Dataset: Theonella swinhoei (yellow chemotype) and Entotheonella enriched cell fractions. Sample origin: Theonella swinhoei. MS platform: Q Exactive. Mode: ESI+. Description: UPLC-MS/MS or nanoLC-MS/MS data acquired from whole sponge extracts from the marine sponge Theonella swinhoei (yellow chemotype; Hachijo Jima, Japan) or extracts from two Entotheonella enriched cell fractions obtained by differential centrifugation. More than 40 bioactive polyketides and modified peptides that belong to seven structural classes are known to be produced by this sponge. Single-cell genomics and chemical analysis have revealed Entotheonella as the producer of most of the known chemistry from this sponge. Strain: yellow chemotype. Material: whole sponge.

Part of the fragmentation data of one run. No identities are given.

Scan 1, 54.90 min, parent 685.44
- >50%: 446.384
- 15-50%: 447.387
- 4-15%: 685.435 / 448.390
- <4%: 144.102 / 162.112 / 497.272

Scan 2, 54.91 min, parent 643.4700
- >50%: 227.201 / 309.278 / 175.133 / 173.132
- 15-50%: 259.242 / 385.237 / 135.117 / 643.472 / 157.122 / 233.175

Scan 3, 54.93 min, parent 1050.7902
- >50%: 495.266
- 15-50%: 496.269 / 439.203 / 551.328
- 4-15%: 552.332 / 440.206 / 383.140
- <4%: 607.391 / 497.273 / 608.393

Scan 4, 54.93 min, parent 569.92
- >50%: 278.284 / 264.268
- 15-50%: 175.133 / 227.200 / 266.284 / 252.268 / 279.288 / 265.272 / 157.122
- 4-15%: 149.023

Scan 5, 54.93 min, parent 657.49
- >50%: 227.201 / 309.279 / 175.133
- 15-50%: 233.175 / 157.122
- 4-15%: 310.282 / 228.204 / 291.216 / 176.136 / 159.138

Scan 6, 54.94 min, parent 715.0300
- >50%: 175.133
- 15-50%: 233.175 / 474.378 / 157.122 / 227.201 / 712.604 / 149.024 / 184.074 / 236.149 / 536.539

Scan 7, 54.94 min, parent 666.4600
- >50%: 496.269
- 15-50%: 495.266 / 440.207 / 497.272 / 439.203 / 552.332
- 4-15%: 384.144 / 441.209 / 383.140 / 551.329

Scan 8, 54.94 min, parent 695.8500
- >50%: 458.384 / 175.133
- 15-50%: 472.400 / 233.175 / 459.387 / 157.122 / 495.265 / 149.023 / 496.269
- 4-15%: 511.260

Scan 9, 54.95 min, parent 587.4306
- >50%: 175.133
- 15-50%: 157.122 / 427.288 / 233.175 / 227.200 / 413.266 / 228.204 / 409.275
- 4-15%: 159.138 / 176.137

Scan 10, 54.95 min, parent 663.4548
- >50%: 439.203 / 495.266
- 15-50%: 383.140 / 496.269 / 440.206
- 4-15%: 57.071 / 384.143 / 327.077 / 59.050 / 497.272

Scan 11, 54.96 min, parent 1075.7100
- >50%: 685.435 / 495.266
- 15-50%: 686.438 / 496.269 / 551.329 / 552.332 / 497.272 / 439.203 / 553.335
- 4-15%: 413.266

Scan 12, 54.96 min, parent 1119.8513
- >50%: 495.266
- 15-50%: 439.203 / 496.269
- 4-15%: 551.329 / 440.207 / 383.141 / 552.332
- <4%: 497.272 / 384.143 / 111.081

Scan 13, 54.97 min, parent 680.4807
- >50%: 495.266 / 439.203
- 15-50%: 496.269 / 440.207 / 383.140
- 4-15%: 551.329 / 59.050 / 497.273 / 552.332 / 57.071

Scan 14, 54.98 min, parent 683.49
- >50%: 496.269 / 446.384
- 15-50%: 552.332 / 495.266 / 497.272 / 440.206 / 447.387
- 4-15%: 551.328 / 439.204 / 553.336

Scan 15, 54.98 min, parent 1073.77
- >50%: 495.266 / 551.329 / 496.269 / 552.331
- 15-50%: 685.435 / 608.394 / 607.391 / 439.203 / 553.334 / 497.271

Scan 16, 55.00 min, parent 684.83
- >50%: 446.384
- 15-50%: 447.387 / 497.272 / 496.269
- 4-15%: 553.335 / 498.276 / 552.332 / 448.390 / 440.207 / 441.210

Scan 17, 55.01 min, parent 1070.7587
- >50%: 495.266
- 15-50%: 439.203 / 496.269 / 551.328
- 4-15%: 552.332 / 440.206 / 383.140
- <4%: 497.272 / 607.391 / 149.023

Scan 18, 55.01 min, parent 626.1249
- >50%: 175.133 / 227.200 / 149.023
- 15-50%: 157.122 / 233.175 / 513.344
- 4-15%: 456.201 / 159.138 / 167.034 / 176.136

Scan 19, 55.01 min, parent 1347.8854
- >50%: 446.383 / 496.269 / 685.435 / 495.265
- 15-50%: 497.272 / 447.387 / 686.438 / 684.613 / 440.206 / 439.203

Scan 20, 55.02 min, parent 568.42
- >50%: 264.268 / 278.284
- 15-50%: 175.133 / 227.200 / 252.268 / 266.284 / 265.272 / 157.122 / 279.287
- 4-15%: 149.023

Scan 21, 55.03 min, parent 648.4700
- >50%: 175.133
- 15-50%: 157.122 / 233.174 / 227.200 / 591.400 / 495.266 / 149.023
- 4-15%: 176.136 / 441.292 / 646.491

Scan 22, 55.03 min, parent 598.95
- >50%: 175.133 / 157.122
- 15-50%: 233.175 / 149.023
- 4-15%: 495.266 / 159.138 / 255.232 / 176.137 / 309.227 / 291.216

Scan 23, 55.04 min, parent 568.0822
- >50%: 264.268 / 278.284
- 15-50%: 175.133 / 227.200 / 252.269 / 266.284 / 265.272 / 157.122 / 279.287
- 4-15%: 233.174

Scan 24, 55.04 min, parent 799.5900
- >50%: 167.034 / 495.266
- 15-50%: 551.327 / 496.268 / 439.202 / 647.426 / 552.334 / 175.133 / 607.394
- 4-15%: 184.073

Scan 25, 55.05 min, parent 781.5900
- >50%: 184.073
- 15-50%: 495.266
- 4-15%: 551.328 / 496.268 / 185.077 / 439.203 / 552.332 / 607.391
- <4%: 175.132 / 383.140

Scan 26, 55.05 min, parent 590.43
- >50%: 175.133
- 15-50%: 233.175 / 495.264
- 4-15%: 427.286 / 413.268 / 309.279 / 551.329 / 227.200 / 176.136 / 439.203

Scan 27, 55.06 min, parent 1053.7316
- >50%: 149.023
- 15-50%: 495.266 / 439.203
- 4-15%: 496.269 / 150.027 / 167.034 / 440.207 / 383.140
- <4%: 551.329 / 552.332

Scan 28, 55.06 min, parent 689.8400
- >50%: 687.442
- 15-50%: 175.133 / 495.266 / 647.422
- 4-15%: 233.175 / 551.329 / 549.488 / 227.200 / 157.122 / 687.614

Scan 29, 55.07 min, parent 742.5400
- >50%: 184.073 / 495.266
- 15-50%: 551.329 / 496.269 / 175.133 / 439.203 / 647.421
- 4-15%: 552.332 / 233.174 / 648.426

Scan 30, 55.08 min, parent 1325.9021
- >50%: 495.266 / 439.203
- 15-50%: 496.269 / 383.140
- 4-15%: 440.206 / 551.328 / 327.078 / 552.332
- <4%: 384.143 / 497.271
